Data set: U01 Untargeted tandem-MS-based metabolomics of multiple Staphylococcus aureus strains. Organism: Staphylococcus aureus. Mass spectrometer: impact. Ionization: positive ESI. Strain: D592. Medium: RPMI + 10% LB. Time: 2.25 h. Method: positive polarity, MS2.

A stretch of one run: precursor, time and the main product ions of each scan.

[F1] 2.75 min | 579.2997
    m/z (Th)       height
=========================
     110.070            7
     155.087           10
     167.079            5
     199.108            3
     207.120            4
     209.093            8
     217.116          100
     218.120           16
     219.118            3
     226.115            8
     227.105            3
     231.107            4
     235.117           15
     236.123            5
     243.141            5
     244.128            5
     249.093            3
     251.132            3
     266.119            9
     309.157            5
     314.168           26
     315.166            9
     326.184            4
     337.151           10
     345.168            5
     354.176           14
     363.170            8
     380.196            3
     405.695            3
     448.243            4
     448.731            4
     452.169            4
     462.709            3
     469.207            9
     470.744            4
     579.295            8

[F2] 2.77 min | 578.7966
    m/z (Th)       height
=========================
      86.099            4
     129.098            7
     167.077            7
     195.109            5
     197.128            4
     203.094            4
     209.090            6
     217.118          100
     218.123           16
     226.117           13
     235.119           14
     236.127            4
     237.120            4
     244.125            6
     249.094            5
     251.141            4
     252.136            4
     266.123           16
     295.134            4
     314.171           35
     315.160           12
     331.169            5
     332.156            7
     337.154           13
     354.183           10
     363.179           10
     406.223            5
     428.214            4
     429.216            5
     434.184            4
     456.764            6
     469.216           10
     500.246            6
     573.326            7
     576.314            6
     578.788            7

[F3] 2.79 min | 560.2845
    m/z (Th)       height
=========================
     140.067            3
     168.063            3
     185.091            3
     199.103            3
     203.100           40
     204.101            3
     211.139            2
     217.116          100
     218.119           12
     231.095           53
     232.097            6
     330.203            5
     344.176            3

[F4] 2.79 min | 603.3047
    m/z (Th)       height
=========================
     130.046            2
     136.074            8
     147.075           15
     169.132           14
     197.126           20
     198.130            3
     227.097            5
     233.126            6
     244.126          100
     245.130           11
     261.123            5
     342.178            2
     360.190            5
     407.188           10
     408.190            2
     457.240            3
     504.241            5
     505.254            2
     603.311           20

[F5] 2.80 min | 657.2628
    m/z (Th)       height
=========================
     129.104            3
     148.059            5
     157.096           22
     157.127            3
     167.078            9
     181.091            3
     185.090           45
     186.091            4
     199.111            7
     217.089            7
     227.068            5
     227.100            8
     235.089           35
     236.096            4
     244.135            2
     245.082            4
     296.123            5
     298.139            6
     314.107            8
     314.138           12
     316.139            2
     326.137            4
     326.184            2
     332.145          100
     333.148           18
     344.180            9
     345.201            3
     423.168            4
     423.210            4
     431.170            3
     431.226            4
     465.187            2
     482.211            3
     482.245            3
     510.219            4
     655.390            3

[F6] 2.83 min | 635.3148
    m/z (Th)       height
=========================
     118.086            5
     119.050            5
     129.106            5
     136.074           59
     164.064            5
     173.128            5
     181.094           31
     182.103            5
     203.067           12
     203.081           14
     203.103           17
     204.086            8
     209.093           12
     215.135          100
     216.146            9
     217.098            5
     230.113            9
     240.100            9
     241.077           14
     258.102            5
     264.131            5
     275.105           18
     292.124           50
     293.129           11
     300.145            5
     326.169           14
     327.172            5
     341.193            9
     344.184            6
     345.180            5
     360.201            5
     421.113            6
     421.162           21
     422.171            6
     430.218            6
     587.266            5

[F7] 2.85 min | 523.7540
    m/z (Th)       height
=========================
      86.093           11
     110.069           35
     129.096           18
     133.058            9
     154.049            7
     170.039           10
     183.146            9
     185.142            7
     209.100           11
     213.124           12
     217.114           96
     218.115            8
     226.112            6
     227.058            8
     227.110           51
     231.092            7
     244.092           15
     244.120           18
     245.113           10
     246.115            9
     247.106            9
     265.109           10
     283.140            8
     314.165           21
     326.134            7
     348.147           22
     359.117            7
     376.136           26
     394.156          100
     395.164           11
     436.176           11
     472.275            8
     477.195            9
     487.208            6
     508.224            8
     514.745            6

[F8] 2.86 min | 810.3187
    m/z (Th)       height
=========================
     171.068           27
     199.057           23
     203.107           27
     215.147           14
     217.087           16
     217.116           14
     219.078           75
     229.114           35
     231.095           54
     247.075          100
     247.122           31
     282.093           14
     300.119           68
     318.115           23
     348.121           16
     348.179           34
     358.116           13
     376.110           66
     377.109           16
     399.188           26
     417.200           14
     432.141           14
     435.209           33
     445.127           29
     463.143           37
     518.186           17
     528.172           15
     536.200           16
     546.192           32
     547.196           32
     613.204           15
     657.198           17
     675.216           42
     693.232           21
     808.300           15
     810.330           38

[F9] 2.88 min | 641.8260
    m/z (Th)       height
=========================
      84.044            7
     110.067            6
     126.052            6
     195.113            7
     217.115           73
     226.111            6
     235.113           23
     241.110           11
     244.133           10
     252.085            9
     266.119           13
     269.104           42
     294.112            7
     295.097            9
     296.163            6
     302.141            7
     314.168          100
     314.657            7
     315.175           21
     316.154            7
     324.652           11
     363.179           21
     364.172            7
     380.168           14
     380.672            8
     391.161            8
     397.159           40
     398.153            6
     428.685            8
     476.252            8
     485.241           14
     485.733            6
     545.320            9
     573.298            8
     631.286           10
     641.818           12

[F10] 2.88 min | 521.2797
    m/z (Th)       height
=========================
      84.080            5
      86.094            7
     129.067            8
     129.100           37
     133.060            7
     171.078            5
     185.132            7
     197.131            7
     199.108            9
     201.119           27
     202.123            6
     209.098           11
     213.087            6
     213.121            5
     215.140            8
     217.118           55
     226.113            6
     229.117           39
     230.117            5
     231.095           13
     241.083            7
     242.179            8
     244.093            7
     244.126           11
     245.113          100
     246.117           11
     259.090           12
     295.093            7
     314.174            9
     346.169           10
     358.158            7
     359.123           10
     372.170            5
     394.161           10
     425.208            5
     443.209           13

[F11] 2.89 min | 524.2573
    m/z (Th)       height
=========================
      84.078            8
     110.069           36
     129.101           33
     133.059           13
     167.113            7
     171.085            4
     185.125            4
     199.108            8
     201.095            5
     201.124           14
     209.098           15
     211.143            6
     216.090            4
     217.119          100
     218.120           10
     226.085            6
     226.117           12
     227.063            6
     227.112           15
     229.116            7
     231.098           11
     242.188            6
     244.102           14
     244.123           14
     245.116           46
     295.096            5
     314.170           12
     345.174            6
     348.166            6
     358.166            6
     359.126           10
     394.171            6
     408.185            4
     436.173           10
     443.208            5
     456.213            5

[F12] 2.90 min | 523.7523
    m/z (Th)       height
=========================
      84.043            6
      84.079            8
      86.095            5
     110.070           39
     129.101           34
     133.061           10
     167.108            7
     171.106            5
     182.039            7
     198.088            6
     199.080            7
     199.107            9
     201.121           18
     203.097            5
     209.091            9
     216.095            6
     217.118          100
     218.115           10
     219.108            6
     226.118            9
     227.113           31
     229.114           10
     231.096            9
     241.092            5
     244.094           19
     244.130           15
     245.113           35
     246.117            5
     259.079            5
     314.170            7
     327.166            7
     359.120           16
     394.157            7
     436.188           12
     443.223            6
     487.219            5

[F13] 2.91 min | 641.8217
    m/z (Th)       height
=========================
     110.068            8
     167.116            5
     183.147            8
     193.106            5
     212.101            6
     217.117           75
     218.120            9
     235.116           26
     241.108            8
     251.100            5
     252.077            8
     252.147            8
     266.121           10
     269.106           31
     294.125            8
     295.089            5
     302.141            6
     314.169          100
     315.169           15
     316.145            6
     324.656           11
     363.175           17
     364.175            8
     380.170           24
     380.669           10
     391.166           11
     397.162           20
     398.169            7
     428.686            6
     429.184            7
     474.203            6
     485.235            9
     485.728            5
     533.768            5
     573.310            6
     641.813            8

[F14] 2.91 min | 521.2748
    m/z (Th)       height
=========================
      84.083           12
      86.097           12
     102.053           18
     110.070           17
     129.100           42
     133.063           20
     167.072            8
     171.114           14
     194.124           10
     195.117            9
     199.107           18
     201.123           17
     209.087           18
     217.116          100
     226.113           13
     227.112           14
     229.116           18
     231.092           14
     231.112           11
     241.096           10
     244.085           18
     244.131           11
     245.109           52
     259.095           12
     279.134           12
     285.131            9
     295.091            8
     314.151           13
     327.160           11
     341.186           10
     357.225           10
     359.194            8
     394.154           11
     443.205            8
     465.258            9
     474.213            9

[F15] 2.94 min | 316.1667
    m/z (Th)       height
=========================
     104.048            2
     112.086           13
     115.085            3
     140.080            4
     141.095            6
     153.064            3
     157.105            6
     167.072            2
     183.121           25
     184.124            2
     185.089            3
     195.075           10
     196.072            2
     200.148           25
     201.153            3
     212.101            3
     213.086           21
     214.091            3
     227.114           15
     229.154            3
     255.106           11
     272.133          100
     273.136           15
     274.134            2

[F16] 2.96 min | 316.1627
    m/z (Th)       height
=========================
     104.051            2
     112.085           13
     115.085            3
     140.081            4
     141.102            7
     153.064            4
     157.107            8
     175.114            2
     183.122           19
     184.122            2
     185.088            4
     195.077           11
     200.149           22
     201.149            3
     209.101            3
     210.085            2
     213.088           22
     214.088            4
     227.114           11
     229.156            3
     255.108           12
     271.152            2
     272.134          100
     273.137           11
     298.150            2

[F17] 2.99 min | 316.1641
    m/z (Th)       height
=========================
     103.056            5
     104.052            4
     112.085           17
     115.087            6
     120.078           14
     121.080            6
     125.105            4
     129.100           37
     130.048            8
     130.104            6
     139.084            5
     141.100            4
     153.064            6
     181.132            5
     183.122           19
     185.089            5
     195.076            7
     195.114            4
     200.123            4
     200.153           22
     201.151            9
     213.085           25
     214.089            5
     222.127           11
     223.126            5
     227.111           12
     229.153            8
     238.115            4
     240.136           15
     241.141            7
     255.114            9
     258.162           12
     272.134          100
     273.144           11
     304.167            7
     309.186            4

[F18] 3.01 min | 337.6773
    m/z (Th)       height
=========================
      84.043            7
      84.077            3
     101.068            4
     110.069           14
     115.084            5
     119.045            3
     129.098            5
     130.048           53
     131.050            3
     136.074           39
     137.076            3
     139.118            2
     143.116           54
     144.120            4
     147.075           68
     147.119            4
     148.075            6
     155.082            3
     169.090            3
     171.110            6
     186.131            2
     197.128            3
     198.117            3
     226.117            2
     227.100           29
     228.101            4
     233.125           60
     234.129           10
     235.127            2
     244.127          100
     245.129           14
     246.128            3
     261.119           15
     261.156            2
     262.127            2
     268.163            2

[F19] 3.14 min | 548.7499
    m/z (Th)       height
=========================
      84.043           11
     101.069           20
     102.058            7
     129.064           11
     132.081            8
     159.088           10
     167.082            7
     181.061           10
     181.097            8
     183.151           14
     195.074           15
     209.088           10
     213.083           17
     225.103           10
     226.082           21
     228.137            9
     229.155          100
     230.140           10
     230.161           13
     240.094           17
     241.082           33
     243.109           15
     244.094           17
     258.112           17
     337.117           17
     338.098            7
     351.131           10
     355.126           11
     369.135           23
     372.153           10
     420.157            7
     448.127            8
     466.162            8
     483.187           19
     484.177           10
     500.202            8

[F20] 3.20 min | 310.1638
    m/z (Th)       height
=========================
      84.079           16
      85.068            4
     103.054            4
     104.053           13
     105.057            9
     115.089            9
     116.071            5
     120.079           35
     125.064            6
     129.099           26
     130.084           35
     147.112           40
     153.101            5
     155.074            3
     181.096            7
     194.129            3
     198.107            5
     203.128            4
     206.093            8
     206.116            4
     209.135            6
     217.129           56
     218.126            4
     226.152           24
     227.123           11
     227.149            8
     229.096            5
     244.164          100
     245.127           11
     245.165           20
     251.113            8
     266.142            4
     283.131            5
     294.176            4
     300.156           15
     301.165           11

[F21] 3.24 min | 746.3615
    m/z (Th)       height
=========================
     129.099            5
     147.115            5
     195.060            6
     201.110            3
     209.130            3
     216.146            3
     217.129           46
     218.123           11
     226.150           18
     244.157          100
     245.123            9
     245.162           12
     259.065           17
     271.155            2
     292.127            7
     293.131            2
     328.114            8
     344.169            3
     356.119           10
     391.216            3
     392.232            3
     411.188            5
     439.170            3
     475.189           14
     476.203            3
     488.274           15
     489.279            4
     503.184            4
     504.181            3
     655.310            4
     682.336           92
     682.481            3
     683.339           33
     684.339           10
     685.370            3
     744.371            4

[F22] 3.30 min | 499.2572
    m/z (Th)       height
=========================
      86.094            4
     110.069           28
     155.088           12
     169.132            8
     181.094           13
     183.148            5
     185.158            4
     191.081           29
     195.110            6
     197.124            5
     199.105           11
     209.091            7
     217.082            4
     217.116           90
     218.118            9
     266.124           24
     267.130            4
     272.136            4
     286.170            6
     300.147            5
     302.162           10
     314.168           30
     315.171            9
     318.153           12
     328.667            7
     346.150           51
     347.152            8
     363.174           60
     364.182           10
     446.215           33
     447.221           10
     456.201            6
     474.138            4
     474.208          100
     475.214           28
     476.221            5

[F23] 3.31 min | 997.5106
    m/z (Th)       height
=========================
     266.127            3
     267.128            1
     314.174           18
     315.170            2
     339.201            2
     346.153            8
     347.156            2
     363.177            6
     364.184            2
     446.218            5
     447.224            2
     474.208           39
     475.215            8
     476.214            2
     476.264            5
     477.261            2
     524.310            8
     525.314            2
     543.266            2
     571.267            7
     572.283            2
     652.358            2
     656.369           12
     657.349            4
     658.357            2
     684.347           60
     685.353           23
     686.350            4
     781.400            3
     782.422            1
     789.433            2
     980.486            2
     997.517          100

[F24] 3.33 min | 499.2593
    m/z (Th)       height
=========================
     110.069           19
     126.051            3
     129.102            5
     155.092           15
     181.095           14
     183.149            5
     191.079           24
     192.081            4
     199.106            8
     207.099            3
     208.109            5
     209.089           13
     211.146            4
     217.117           95
     218.119           11
     226.107            3
     235.115            5
     249.097            3
     266.122           18
     296.158            6
     300.143            8
     302.160            6
     314.169           51
     315.172            8
     318.155           11
     328.681            5
     346.149           57
     347.153           13
     363.174           56
     364.176           11
     446.213           30
     447.214            8
     456.204            3
     474.210          100
     475.213           21
     476.219            4

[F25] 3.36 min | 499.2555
    m/z (Th)       height
=========================
      86.096           10
     110.069           18
     120.079            8
     126.050            7
     129.098           11
     145.093            6
     155.082           14
     165.097            8
     181.090           12
     183.145           10
     191.082           24
     192.074            9
     195.106            7
     201.121           10
     209.088           14
     215.138           16
     217.117           80
     218.125           12
     229.120            9
     263.141            7
     266.124           15
     272.147            8
     300.142           10
     314.166           40
     315.178           14
     328.140            7
     346.148           50
     347.150            8
     363.170           32
     369.184            8
     387.209            8
     446.214           22
     447.209            9
     447.232           10
     474.209          100
     475.210           31

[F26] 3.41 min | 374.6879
    m/z (Th)       height
=========================
      84.042            5
      84.080            4
      94.063            6
     101.103            2
     102.052            5
     104.051            7
     120.079           15
     122.057           11
     129.100           16
     130.084           19
     139.084            3
     140.068            9
     147.111           38
     148.112            3
     167.080           82
     168.081            9
     181.095            2
     185.090           40
     186.094            4
     188.070            4
     209.125            4
     217.132           38
     218.132            5
     226.153           13
     227.140            3
     233.093           14
     244.163          100
     245.128           12
     245.167           10

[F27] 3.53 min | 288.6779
    m/z (Th)       height
=========================
      83.063            2
      86.097            2
      93.044            4
      95.057            7
     110.070          100
     110.145            2
     111.071            8
     116.068           17
     117.069            3
     122.067            2
     138.061            4
     151.122            3
     155.089            3
     178.133           82
     179.136           12
     206.132            7
     212.134            2
     223.152           51
     224.152            6
     225.151            2
     233.142            4
     234.124            3
     251.145           17
     252.149            7

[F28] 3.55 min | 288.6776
    m/z (Th)       height
=========================
      93.043            3
      95.059            7
     110.070          100
     111.070            8
     116.069           17
     138.063            4
     155.090            3
     178.132           63
     179.137           10
     181.109            3
     206.122            4
     223.152           49
     224.155            5
     251.148           17

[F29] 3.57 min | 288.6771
    m/z (Th)       height
=========================
      83.058            3
      86.095            3
      93.045            3
      95.059            4
     110.070          100
     111.073            7
     116.068           23
     117.072            3
     138.063            6
     155.095            3
     178.133           65
     179.136            8
     181.109            3
     206.125            6
     223.156           57
     224.159            8
     233.146            2
     234.125            3
     251.150           19
     252.152            4

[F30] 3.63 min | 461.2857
    m/z (Th)       height
=========================
      86.094            6
      98.056            6
     104.052            6
     110.067           49
     120.080            8
     126.053            9
     129.099           10
     157.097           32
     169.093            7
     169.132           25
     178.130           20
     183.145           17
     195.106            6
     197.128           15
     201.115            6
     205.102           16
     206.113            6
     206.128            7
     211.140            7
     217.140            7
     223.152           67
     224.162            6
     229.151          100
     230.146            8
     234.123            5
     244.126            6
     245.105            5
     251.147           27
     263.136           75
     264.138           14
     284.113            8
     330.187           12
     348.178            6
     356.136            5
     360.198           36
     361.194           16

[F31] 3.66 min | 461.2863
    m/z (Th)       height
=========================
      86.098            5
      98.058            5
     102.052            4
     110.070           48
     126.054            6
     129.097            8
     138.063            7
     156.071            5
     157.098           18
     169.130           30
     174.127            5
     178.130           25
     183.144           12
     195.109           12
     197.125           19
     201.109            6
     203.118            5
     205.098            9
     206.124            7
     211.144            6
     223.153           52
     224.155            6
     226.120            5
     229.155           28
     235.114            6
     245.132            5
     251.146           31
     252.149            7
     263.136          100
     264.141           28
     348.193           10
     360.189           59
     361.185           17
     362.193            5
     388.198            5
     461.281           12

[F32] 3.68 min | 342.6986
    m/z (Th)       height
=========================
      86.094           20
     102.053           10
     133.057            6
     170.114            3
     183.149            5
     185.162            5
     197.127           11
     211.142            2
     213.085           27
     214.092            3
     215.136          100
     216.141            8
     230.113           17
     231.108            2
     243.132           73
     244.135           11
     340.187            3

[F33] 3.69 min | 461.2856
    m/z (Th)       height
=========================
     110.069           21
     120.080            6
     126.056           10
     129.100           12
     157.094           16
     159.097            6
     167.083            4
     169.096            5
     169.130           22
     170.129           10
     178.133            8
     183.142            6
     195.109            5
     197.127           20
     198.132            4
     201.120            5
     205.096            7
     206.129            5
     211.144            5
     213.085            5
     217.111            5
     223.155           30
     226.148            6
     229.156           29
     234.123            4
     244.129            8
     245.116            4
     251.152           14
     254.162            6
     263.138          100
     264.140           31
     342.184            4
     348.204            6
     360.193           57
     361.199           20
     362.192            7

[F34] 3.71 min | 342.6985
    m/z (Th)       height
=========================
      82.065            2
      84.078            3
      86.094           14
      87.054            3
     102.054           13
     110.069            4
     116.067            4
     128.106            2
     130.062            3
     133.062            6
     152.078            3
     152.106            3
     170.119            4
     178.087            3
     181.131            2
     183.150            6
     185.085            2
     191.077            4
     197.128           10
     198.134            3
     199.101            3
     209.116            3
     211.140            4
     213.084           25
     214.092            4
     215.136          100
     216.142           12
     217.140            5
     229.150            2
     230.103           10
     243.134           56
     244.130           11
     245.112            3
     284.113            3
     314.210            4
     341.169            3

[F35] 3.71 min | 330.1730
    m/z (Th)       height
=========================
      84.043            8
     102.053           12
     110.065           13
     116.067           15
     120.078           81
     121.094            9
     130.048           28
     141.099           64
     143.117           33
     147.090            9
     148.060           22
     152.081            9
     166.058            8
     169.097           32
     169.139            9
     171.110           18
     174.121           12
     179.104            6
     194.120           12
     195.077            7
     197.110           14
     200.132            8
     217.131          100
     218.137           29
     225.098           19
     226.102           10
     227.114           14
     228.105            8
     245.114           81
     246.113           11
     268.160           17
     270.158            9
     273.156            8
     298.152           11
     316.159           12
     321.164            6

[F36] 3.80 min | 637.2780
    m/z (Th)       height
=========================
     126.054            6
     156.076            6
     167.120            6
     171.074           10
     174.075            5
     183.146            9
     195.118            9
     211.146           14
     213.095           11
     213.124            7
     217.119           46
     218.120            7
     219.075           10
     219.126            7
     228.138            6
     229.154          100
     230.068            5
     230.157           11
     261.088           10
     263.136            7
     296.129            5
     296.159            8
     297.090            5
     314.169           86
     315.117            6
     315.167           12
     326.216           17
     345.121            6
     355.163            6
     372.207            5
     392.203            6
     398.156            5
     413.236            9
     419.219            6
     427.248            6
     617.354            5

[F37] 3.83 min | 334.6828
    m/z (Th)       height
=========================
      86.096           16
      88.037            3
      96.079            4
      98.023            4
     122.059            5
     125.070           18
     138.090            3
     139.086            7
     141.102           20
     150.053            4
     153.061            3
     156.101           56
     157.106            4
     166.087            8
     167.082           61
     168.081            6
     178.052            3
     183.113            6
     183.149            8
     184.107           32
     185.108            5
     195.076           25
     196.080            3
     201.123          100
     202.126           14
     212.101           49
     213.099            8
     229.155           52
     230.159            8
     239.139           21
     263.137           10
     264.135            7
     266.151            3
     267.135            5
     309.145           28
     310.150            5

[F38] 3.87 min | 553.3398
    m/z (Th)       height
=========================
     126.054            4
     141.100            3
     155.118            5
     167.119            2
     183.113            5
     195.112            4
     200.138           33
     201.139            3
     228.135            8
     229.154          100
     230.159           11
     326.208           94
     327.211           17

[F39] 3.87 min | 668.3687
    m/z (Th)       height
=========================
     167.082            7
     183.150            2
     184.110           12
     195.080            5
     201.120           10
     212.104           59
     213.105            9
     229.155          100
     230.158           11
     264.141            3
     267.126            2
     292.129            2
     309.153            7
     326.169            6
     327.174            2
     343.201           10
     377.212            2
     423.227            4
     440.254           48
     441.254            8
     622.042            7
     651.342            3

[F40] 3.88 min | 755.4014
    m/z (Th)       height
=========================
     115.088            7
     184.106           13
     198.127            5
     212.103           73
     213.111            8
     226.115           33
     227.132            6
     229.106            5
     229.155          100
     230.152            9
     243.134            6
     301.149           12
     302.132            8
     309.153           10
     316.151           10
     343.199           11
     355.164           31
     356.160            6
     356.215            8
     357.176            5
     379.204            7
     396.225           12
     413.211            7
     423.232            5
     440.252           78
     441.257           25
     454.232            6
     455.226            9
     456.224            5
     472.244           46
     473.239           14
     507.269            8
     527.252           13
     636.295            8
     738.384            6
     755.397           15
